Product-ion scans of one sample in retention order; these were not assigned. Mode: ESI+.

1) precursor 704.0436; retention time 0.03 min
  m/z 602.0258 (165)
  m/z 622.0322 (106)
  m/z 644.0096 (999)
  m/z 645.0137 (216)

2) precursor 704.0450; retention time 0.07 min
  m/z 602.0253 (101)
  m/z 644.0099 (999)
  m/z 645.0096 (84)
  m/z 685.9673 (41)

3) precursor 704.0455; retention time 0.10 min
  m/z 602.0271 (107)
  m/z 622.0264 (53)
  m/z 644.0117 (999)
  m/z 645.0085 (159)

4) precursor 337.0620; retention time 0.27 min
  m/z 132.0030 (454)
  m/z 134.0177 (57)
  m/z 138.0524 (144)
  m/z 146.0189 (370)
  m/z 160.0352 (109)
  m/z 175.0457 (231)
  m/z 178.0083 (240)
  m/z 203.0768 (290)
  m/z 204.0241 (600)
  m/z 217.0564 (125)
  m/z 221.0185 (118)
  m/z 221.0515 (109)
  m/z 233.0504 (238)
  m/z 235.0665 (59)
  m/z 247.0646 (78)
  m/z 261.0457 (138)
  m/z 279.0555 (719)
  m/z 337.0611 (999)

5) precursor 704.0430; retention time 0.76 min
  m/z 582.0221 (78)
  m/z 602.0253 (174)
  m/z 644.0098 (999)
  m/z 645.0101 (91)
  m/z 646.0179 (47)

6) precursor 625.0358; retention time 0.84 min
  m/z 477.9893 (47)
  m/z 540.0060 (122)
  m/z 622.0287 (999)
  m/z 623.0321 (200)

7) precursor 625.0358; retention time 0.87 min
  m/z 477.9891 (45)
  m/z 540.0062 (118)
  m/z 622.0287 (999)
  m/z 623.0316 (187)

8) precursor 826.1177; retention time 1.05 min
  m/z 188.0708 (352)
  m/z 189.0727 (74)
  m/z 205.0983 (142)
  m/z 622.0287 (999)
  m/z 623.0272 (129)
  m/z 624.0314 (46)

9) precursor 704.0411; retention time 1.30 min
  m/z 602.0242 (79)
  m/z 622.0336 (55)
  m/z 644.0118 (999)
  m/z 645.0074 (118)

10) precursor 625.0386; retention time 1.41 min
  m/z 477.9902 (46)
  m/z 540.0067 (127)
  m/z 622.0288 (999)
  m/z 623.0318 (184)

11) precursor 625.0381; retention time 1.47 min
  m/z 477.9901 (47)
  m/z 540.0064 (118)
  m/z 622.0289 (999)
  m/z 623.0318 (192)

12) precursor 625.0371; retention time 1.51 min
  m/z 477.9899 (52)
  m/z 540.0067 (126)
  m/z 558.0174 (42)
  m/z 622.0288 (999)
  m/z 623.0317 (189)

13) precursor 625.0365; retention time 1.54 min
  m/z 477.9894 (43)
  m/z 540.0064 (128)
  m/z 622.0289 (999)
  m/z 623.0325 (183)

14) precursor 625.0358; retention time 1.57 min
  m/z 477.9900 (46)
  m/z 540.0063 (124)
  m/z 558.0168 (42)
  m/z 622.0286 (999)
  m/z 623.0314 (175)

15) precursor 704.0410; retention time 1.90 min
  m/z 84.0796 (63)
  m/z 602.0176 (122)
  m/z 622.0245 (71)
  m/z 644.0101 (999)
  m/z 645.0103 (141)

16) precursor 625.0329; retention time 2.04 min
  m/z 477.9894 (47)
  m/z 540.0063 (117)
  m/z 622.0286 (999)
  m/z 623.0320 (191)

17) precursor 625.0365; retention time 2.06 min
  m/z 477.9895 (54)
  m/z 540.0059 (128)
  m/z 558.0168 (45)
  m/z 622.0287 (999)
  m/z 623.0320 (190)

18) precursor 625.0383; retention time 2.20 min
  m/z 477.9891 (46)
  m/z 540.0057 (123)
  m/z 558.0168 (41)
  m/z 622.0287 (999)
  m/z 623.0316 (189)

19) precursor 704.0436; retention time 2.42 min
  m/z 84.0817 (70)
  m/z 582.0235 (47)
  m/z 602.0220 (109)
  m/z 622.0266 (67)
  m/z 644.0099 (999)
  m/z 645.0096 (173)

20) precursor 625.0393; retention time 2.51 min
  m/z 477.9885 (44)
  m/z 540.0060 (115)
  m/z 622.0286 (999)
  m/z 623.0316 (191)

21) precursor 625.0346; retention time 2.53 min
  m/z 477.9887 (45)
  m/z 540.0059 (121)
  m/z 558.0178 (40)
  m/z 622.0287 (999)
  m/z 623.0318 (200)

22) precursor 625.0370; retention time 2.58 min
  m/z 477.9888 (51)
  m/z 540.0055 (114)
  m/z 622.0284 (999)
  m/z 623.0309 (180)

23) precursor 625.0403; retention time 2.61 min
  m/z 477.9898 (45)
  m/z 540.0062 (116)
  m/z 558.0172 (40)
  m/z 622.0291 (999)
  m/z 623.0317 (180)

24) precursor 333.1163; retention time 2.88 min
  m/z 178.8941 (55)
  m/z 275.1099 (712)
  m/z 276.1186 (76)
  m/z 333.1143 (999)

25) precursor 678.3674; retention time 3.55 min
  m/z 101.0723 (75)
  m/z 173.1286 (999)
  m/z 174.1295 (66)
  m/z 175.1184 (165)
  m/z 201.1235 (376)
  m/z 226.1149 (69)
  m/z 240.1330 (132)
  m/z 258.1447 (128)
  m/z 327.1654 (124)
  m/z 329.1858 (102)
  m/z 339.2076 (93)
  m/z 345.1809 (85)
  m/z 422.2361 (77)
  m/z 432.2221 (70)
  m/z 622.0310 (61)
  m/z 625.3323 (90)
  m/z 642.3510 (353)
  m/z 643.3596 (143)

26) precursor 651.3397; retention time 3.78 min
  m/z 70.0659 (98)
  m/z 136.0757 (509)
  m/z 165.0538 (333)
  m/z 172.0690 (104)
  m/z 182.0801 (785)
  m/z 193.0972 (148)
  m/z 239.1017 (442)
  m/z 259.1020 (142)
  m/z 296.1272 (144)
  m/z 440.1771 (190)
  m/z 461.7392 (122)
  m/z 540.2919 (226)
  m/z 540.7994 (221)
  m/z 545.7882 (116)
  m/z 554.2979 (999)
  m/z 554.8008 (625)
  m/z 555.3060 (185)
  m/z 603.3259 (106)

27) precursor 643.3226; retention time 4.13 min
  m/z 86.0970 (145)
  m/z 110.0716 (141)
  m/z 138.0646 (87)
  m/z 173.1281 (999)
  m/z 174.1318 (138)
  m/z 175.1181 (121)
  m/z 195.0890 (118)
  m/z 201.0874 (119)
  m/z 201.1244 (368)
  m/z 252.1125 (144)
  m/z 272.1610 (137)
  m/z 305.1607 (75)
  m/z 322.1881 (79)
  m/z 337.1969 (103)
  m/z 365.1954 (93)
  m/z 451.2325 (84)
  m/z 580.2709 (148)
  m/z 602.0201 (177)

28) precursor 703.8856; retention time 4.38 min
  m/z 86.0954 (76)
  m/z 136.0727 (109)
  m/z 173.1270 (92)
  m/z 249.1594 (63)
  m/z 263.1390 (55)
  m/z 272.1617 (121)
  m/z 283.1030 (56)
  m/z 379.2049 (68)
  m/z 380.2096 (55)
  m/z 602.0184 (99)
  m/z 618.8503 (55)
  m/z 622.0352 (59)
  m/z 644.0079 (999)
  m/z 645.0063 (149)

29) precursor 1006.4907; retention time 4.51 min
  m/z 86.0971 (215)
  m/z 110.0710 (157)
  m/z 155.0824 (172)
  m/z 263.1395 (812)
  m/z 367.2332 (365)
  m/z 395.2293 (500)
  m/z 400.1983 (197)
  m/z 418.2106 (149)
  m/z 464.2112 (276)
  m/z 563.2792 (217)
  m/z 677.8124 (125)
  m/z 731.8442 (307)
  m/z 732.3476 (239)
  m/z 732.8430 (138)
  m/z 808.8774 (796)
  m/z 809.3828 (657)
  m/z 809.8818 (494)
  m/z 1006.4902 (999)

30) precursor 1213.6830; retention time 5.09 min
  m/z 169.1307 (51)
  m/z 310.2121 (25)
  m/z 367.2328 (37)
  m/z 381.2137 (29)
  m/z 395.2311 (59)
  m/z 439.2571 (74)
  m/z 492.2723 (30)
  m/z 510.2544 (43)
  m/z 526.2847 (40)
  m/z 563.3602 (61)
  m/z 591.3536 (99)
  m/z 623.3428 (35)
  m/z 644.0244 (30)
  m/z 704.4223 (35)
  m/z 819.4621 (25)
  m/z 820.4529 (42)
  m/z 1099.7355 (26)
  m/z 1213.6851 (999)

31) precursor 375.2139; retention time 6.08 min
  m/z 105.0716 (68)
  m/z 125.0694 (87)
  m/z 126.0596 (55)
  m/z 131.0049 (97)
  m/z 149.0116 (58)
  m/z 209.1293 (355)
  m/z 218.1318 (181)
  m/z 262.2563 (50)
  m/z 275.1753 (298)
  m/z 276.1786 (81)
  m/z 292.2032 (644)
  m/z 293.1866 (366)
  m/z 294.1871 (51)
  m/z 302.1869 (999)
  m/z 303.1934 (207)
  m/z 339.1601 (92)
  m/z 357.1746 (94)
  m/z 375.2182 (55)

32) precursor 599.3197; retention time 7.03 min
  m/z 98.9847 (64)
  m/z 121.1015 (40)
  m/z 155.0100 (167)
  m/z 173.0217 (40)
  m/z 188.0911 (47)
  m/z 339.2891 (999)
  m/z 340.2927 (243)
  m/z 516.3093 (53)

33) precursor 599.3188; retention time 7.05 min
  m/z 121.1047 (75)
  m/z 122.0625 (41)
  m/z 155.0091 (248)
  m/z 173.0235 (84)
  m/z 220.0360 (49)
  m/z 317.0646 (57)
  m/z 339.2892 (999)
  m/z 340.2934 (258)
  m/z 341.2934 (42)
  m/z 516.3085 (55)

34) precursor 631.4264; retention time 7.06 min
  m/z 317.1783 (424)
  m/z 318.1820 (68)
  m/z 335.1901 (999)
  m/z 336.1942 (232)
  m/z 353.2007 (772)
  m/z 354.2047 (162)

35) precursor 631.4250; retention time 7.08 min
  m/z 317.1787 (420)
  m/z 318.1814 (102)
  m/z 335.1905 (999)
  m/z 336.1920 (218)
  m/z 353.1998 (714)
  m/z 354.2053 (124)
  m/z 595.4014 (44)

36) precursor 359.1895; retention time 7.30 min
  m/z 81.0714 (58)
  m/z 110.9747 (57)
  m/z 147.0106 (52)
  m/z 165.0197 (81)
  m/z 185.0491 (67)
  m/z 191.0372 (50)
  m/z 201.0457 (50)
  m/z 203.0591 (59)
  m/z 227.0543 (65)
  m/z 235.0651 (51)
  m/z 247.0605 (86)
  m/z 341.1791 (999)
  m/z 342.1853 (236)
  m/z 343.1852 (59)
  m/z 359.1876 (630)

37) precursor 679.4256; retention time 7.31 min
  m/z 341.1789 (640)
  m/z 342.1848 (89)
  m/z 359.1900 (999)
  m/z 360.1934 (196)
  m/z 365.2026 (40)
  m/z 377.1979 (326)
  m/z 378.2075 (93)

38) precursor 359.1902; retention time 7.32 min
  m/z 109.0995 (43)
  m/z 110.9766 (42)
  m/z 151.0045 (43)
  m/z 167.0417 (40)
  m/z 183.0327 (70)
  m/z 187.0307 (54)
  m/z 201.0475 (75)
  m/z 209.0465 (115)
  m/z 265.0811 (63)
  m/z 267.0786 (41)
  m/z 341.1792 (999)
  m/z 342.1808 (176)
  m/z 359.1875 (626)

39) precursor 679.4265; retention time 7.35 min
  m/z 341.1791 (999)
  m/z 342.1824 (163)
  m/z 343.1924 (103)
  m/z 359.1894 (969)
  m/z 360.1926 (191)
  m/z 361.2027 (233)
  m/z 377.1998 (156)
  m/z 378.2051 (42)
  m/z 379.2202 (89)

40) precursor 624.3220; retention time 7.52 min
  m/z 477.9896 (42)
  m/z 540.0066 (111)
  m/z 622.0292 (999)

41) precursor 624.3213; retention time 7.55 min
  m/z 477.9897 (44)
  m/z 540.0061 (106)
  m/z 622.0284 (999)

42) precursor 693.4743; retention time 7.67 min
  m/z 489.6965 (28)
  m/z 693.4780 (999)

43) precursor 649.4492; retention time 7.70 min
  m/z 649.4528 (999)

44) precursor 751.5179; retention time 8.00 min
  m/z 408.0781 (34)
  m/z 751.5182 (999)

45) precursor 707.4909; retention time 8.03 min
  m/z 425.1176 (20)
  m/z 644.0125 (17)
  m/z 707.4904 (999)

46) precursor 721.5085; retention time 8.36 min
  m/z 367.2068 (31)
  m/z 721.5070 (999)

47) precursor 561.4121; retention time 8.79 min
  m/z 109.1009 (94)
  m/z 337.2311 (93)
  m/z 559.3984 (128)
  m/z 561.4111 (999)

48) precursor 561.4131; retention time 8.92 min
  m/z 283.1885 (46)
  m/z 339.2541 (67)
  m/z 559.1297 (999)
  m/z 559.3975 (62)
  m/z 561.4117 (356)

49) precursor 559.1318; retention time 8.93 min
  m/z 209.0282 (17)
  m/z 223.0636 (57)
  m/z 225.0592 (56)
  m/z 227.0382 (24)
  m/z 228.0504 (18)
  m/z 281.1685 (38)
  m/z 283.0517 (17)
  m/z 283.1860 (16)
  m/z 286.0098 (25)
  m/z 287.0103 (34)
  m/z 299.0644 (24)
  m/z 300.0567 (22)
  m/z 301.0606 (50)
  m/z 355.0711 (17)
  m/z 356.0680 (22)
  m/z 357.0702 (59)
  m/z 358.0650 (28)
  m/z 559.1298 (999)

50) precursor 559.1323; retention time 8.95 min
  m/z 80.9482 (31)
  m/z 223.0596 (66)
  m/z 225.0575 (49)
  m/z 268.9935 (46)
  m/z 281.1701 (43)
  m/z 283.0463 (37)
  m/z 299.0543 (31)
  m/z 301.0598 (64)
  m/z 339.2536 (62)
  m/z 355.0756 (32)
  m/z 357.0718 (84)
  m/z 559.1284 (999)

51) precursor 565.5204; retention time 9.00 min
  m/z 95.0862 (49)
  m/z 128.1071 (80)
  m/z 139.1096 (52)
  m/z 149.1299 (57)
  m/z 163.1519 (58)
  m/z 177.1617 (59)
  m/z 184.8896 (66)
  m/z 199.0102 (42)
  m/z 205.1935 (40)
  m/z 247.1692 (118)
  m/z 248.1641 (40)
  m/z 265.2504 (97)
  m/z 339.2499 (999)
  m/z 340.2546 (184)
  m/z 562.8759 (40)
  m/z 563.1187 (52)
  m/z 563.3770 (51)
  m/z 563.4302 (377)

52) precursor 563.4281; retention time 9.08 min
  m/z 247.1670 (121)
  m/z 283.1881 (73)
  m/z 337.2304 (44)
  m/z 339.2499 (999)
  m/z 340.2540 (154)
  m/z 341.2579 (69)
  m/z 387.7069 (45)
  m/z 433.2523 (51)
  m/z 560.4003 (51)
  m/z 561.1291 (83)
  m/z 561.4066 (204)
  m/z 563.4294 (557)

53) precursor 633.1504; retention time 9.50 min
  m/z 73.0468 (16)
  m/z 223.0636 (63)
  m/z 224.0620 (20)
  m/z 225.0460 (33)
  m/z 268.9933 (16)
  m/z 283.0468 (15)
  m/z 285.0097 (24)
  m/z 286.0077 (39)
  m/z 287.0052 (32)
  m/z 299.0602 (31)
  m/z 301.0603 (52)
  m/z 355.0700 (64)
  m/z 356.0694 (69)
  m/z 357.0682 (83)
  m/z 358.0692 (23)
  m/z 360.0334 (16)
  m/z 361.0283 (16)
  m/z 633.1495 (999)

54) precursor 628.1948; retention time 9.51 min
  m/z 73.0477 (88)
  m/z 149.0449 (88)
  m/z 223.0633 (423)
  m/z 224.0645 (80)
  m/z 225.0419 (162)
  m/z 226.0441 (76)
  m/z 266.9984 (106)
  m/z 281.0518 (142)
  m/z 285.0104 (374)
  m/z 286.0132 (104)
  m/z 299.0617 (483)
  m/z 300.0604 (113)
  m/z 355.0698 (999)
  m/z 356.0713 (383)
  m/z 357.0698 (107)
  m/z 359.0297 (233)
  m/z 360.0313 (124)
  m/z 371.1013 (164)

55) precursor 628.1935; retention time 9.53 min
  m/z 149.0461 (78)
  m/z 167.0568 (82)
  m/z 223.0637 (502)
  m/z 224.0624 (133)
  m/z 225.0439 (232)
  m/z 267.0009 (157)
  m/z 281.0502 (141)
  m/z 285.0106 (404)
  m/z 299.0615 (337)
  m/z 300.0627 (140)
  m/z 301.0605 (92)
  m/z 341.0183 (150)
  m/z 355.0697 (999)
  m/z 356.0740 (279)
  m/z 357.0691 (102)
  m/z 359.0283 (201)
  m/z 371.1004 (173)
  m/z 625.0327 (74)

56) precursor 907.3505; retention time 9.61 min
  m/z 283.0163 (6)
  m/z 515.1951 (5)
  m/z 768.2959 (7)
  m/z 886.3622 (11)
  m/z 887.3652 (7)
  m/z 907.3502 (999)

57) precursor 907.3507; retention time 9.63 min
  m/z 119.0886 (8)
  m/z 283.0208 (28)
  m/z 515.2054 (10)
  m/z 768.3039 (8)
  m/z 886.3648 (13)
  m/z 887.3861 (11)
  m/z 907.3509 (999)

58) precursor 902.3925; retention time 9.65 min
  m/z 283.0234 (582)
  m/z 767.2952 (280)
  m/z 885.3651 (999)
  m/z 886.3730 (775)

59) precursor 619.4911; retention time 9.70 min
  m/z 287.9476 (63)
  m/z 289.9428 (65)
  m/z 331.9542 (116)
  m/z 337.2349 (77)
  m/z 339.2511 (160)
  m/z 351.9623 (94)
  m/z 393.9716 (225)
  m/z 413.9768 (138)
  m/z 415.9738 (157)
  m/z 455.9878 (215)
  m/z 457.9846 (70)
  m/z 475.9946 (257)
  m/z 477.9900 (390)
  m/z 540.0057 (999)
  m/z 541.0069 (80)
  m/z 558.0170 (325)
  m/z 617.4749 (327)
  m/z 619.4914 (309)

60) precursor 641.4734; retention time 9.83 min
  m/z 184.8908 (70)
  m/z 325.2108 (82)
  m/z 359.2220 (46)
  m/z 361.2335 (999)
  m/z 362.2348 (212)
  m/z 639.4554 (79)
  m/z 641.4698 (472)

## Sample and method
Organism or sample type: Homo sapiens
MS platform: maXis
Study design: Plasma from people with and without HIV, with and without major depressive disorder (MDD), was analysed to test a low-biomass protocol. Groups cross HIV status, AIDS status and MDD history, with extraction blanks run on two plates.
Run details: material: blood plasma; clinical group: HIV-, Lifetime MDD
Title: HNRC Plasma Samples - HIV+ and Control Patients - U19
